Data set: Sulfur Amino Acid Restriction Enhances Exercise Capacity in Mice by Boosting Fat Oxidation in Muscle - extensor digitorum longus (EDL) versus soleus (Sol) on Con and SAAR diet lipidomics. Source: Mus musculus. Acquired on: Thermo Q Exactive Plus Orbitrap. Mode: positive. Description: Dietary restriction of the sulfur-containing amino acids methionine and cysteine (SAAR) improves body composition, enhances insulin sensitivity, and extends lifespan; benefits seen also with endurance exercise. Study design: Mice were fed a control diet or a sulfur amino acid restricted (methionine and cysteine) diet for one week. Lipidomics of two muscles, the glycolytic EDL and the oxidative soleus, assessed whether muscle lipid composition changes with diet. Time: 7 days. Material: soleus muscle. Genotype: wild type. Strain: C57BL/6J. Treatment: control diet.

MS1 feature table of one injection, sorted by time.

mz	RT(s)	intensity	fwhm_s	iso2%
660.917	335	4.7e5	9	-
749.219	338	8.6e5	8	-
738.213	338	6.6e5	8	-
716.200	338	6.5e5	7	-
737.962	338	5.1e5	8	-
934.581	338	4.5e5	8	-
715.949	338	4.2e5	8	-
594.177	338	4.2e5	8	-
948.587	338	4.2e5	6	-
726.956	338	4.1e5	7	-
576.567	338	4.0e5	7	-
748.968	338	3.8e5	7	-
963.263	338	3.6e5	8	-
771.232	339	7.8e5	10	-
782.239	339	7.1e5	8	-
760.226	339	7.0e5	8	-
749.470	339	6.2e5	8	-
727.206	339	6.0e5	8	-
620.593	339	5.6e5	8	-
781.988	339	5.3e5	10	-
770.981	339	5.3e5	10	-
792.994	339	5.1e5	8	-
759.975	339	4.9e5	10	-
611.988	339	4.4e5	7	-
620.794	339	4.4e5	8	-
602.982	339	4.2e5	8	-
629.599	339	3.8e5	8	-
977.938	339	3.4e5	8	-
804.252	340	8.1e5	8	-
793.245	340	7.6e5	8	-
638.203	340	5.6e5	7	-
804.001	340	5.2e5	8	-
629.398	340	5.1e5	8	-
611.788	340	4.8e5	10	-
647.209	340	4.7e5	7	-
638.403	340	4.0e5	8	-
638.003	340	3.4e5	8	-
848.529	342	7.9e5	8	-
815.259	342	7.6e5	8	-
837.522	342	7.6e5	8	-
